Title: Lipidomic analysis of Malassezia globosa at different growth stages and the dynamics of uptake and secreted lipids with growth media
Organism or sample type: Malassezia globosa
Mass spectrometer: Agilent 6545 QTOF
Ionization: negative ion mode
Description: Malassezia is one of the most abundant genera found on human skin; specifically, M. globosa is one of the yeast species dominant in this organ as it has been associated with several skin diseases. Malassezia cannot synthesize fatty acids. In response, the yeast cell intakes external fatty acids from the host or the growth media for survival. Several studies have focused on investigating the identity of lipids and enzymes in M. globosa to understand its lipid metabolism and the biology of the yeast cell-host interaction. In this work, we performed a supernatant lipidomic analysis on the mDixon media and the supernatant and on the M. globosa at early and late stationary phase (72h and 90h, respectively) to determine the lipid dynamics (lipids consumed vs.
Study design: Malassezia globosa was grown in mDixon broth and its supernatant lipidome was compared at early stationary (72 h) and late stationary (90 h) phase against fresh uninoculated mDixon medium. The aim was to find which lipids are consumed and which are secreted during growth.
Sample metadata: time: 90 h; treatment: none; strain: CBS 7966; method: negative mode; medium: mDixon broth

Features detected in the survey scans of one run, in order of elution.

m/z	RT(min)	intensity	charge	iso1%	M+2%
173.027	10.76	1.0e3	-	-	-
192.015	10.76	9.7e2	-	-	-
245.028	10.77	9.1e2	-	-	-
255.233	10.79	9.0e2	-	-	-
473.313	10.80	8.7e2	-	-	-
247.062	10.81	9.3e2	-	-	-
245.030	10.81	9.3e2	-	-	-
175.874	10.84	1.1e3	-	-	-
159.021	10.84	1.1e3	-	-	-
945.209	10.85	9.1e2	1	86	-
174.829	10.85	8.4e2	-	-	-
247.024	10.87	1.5e3	-	-	-
532.320	10.87	8.9e2	-	-	-
239.060	10.88	1.6e3	-	-	-
551.470	10.89	1.0e3	-	-	-
339.328	10.89	8.5e2	-	-	-
148.008	10.90	9.1e2	-	-	-
223.028	10.90	9.6e2	-	-	-
451.293	10.91	9.1e2	-	-	-
276.019	10.93	8.8e2	-	-	-
207.011	10.93	1.1e3	-	-	-
160.009	10.95	1.1e3	-	-	-
159.021	10.95	8.9e2	-	-	-
293.179	10.96	1.4e3	-	-	-
219.010	10.96	8.8e2	-	-	-
185.010	10.98	1.1e3	-	-	-
159.024	11.01	8.8e2	-	-	-
144.020	11.01	9.7e2	-	-	-
246.065	11.02	1.1e3	-	-	-
103.001	11.02	1.8e3	-	-	-
112.006	11.04	1.3e3	-	-	-
247.062	11.04	9.1e2	-	-	-
220.028	11.05	9.0e2	-	-	-
107.025	11.05	8.5e2	-	-	-
489.316	11.07	1.6e3	-	-	-
284.269	11.08	9.8e2	-	-	-
202.998	11.08	9.4e2	-	-	-
105.017	11.09	1.3e3	-	-	-
161.004	11.10	1.1e3	-	-	-
104.021	11.10	8.9e2	-	-	-
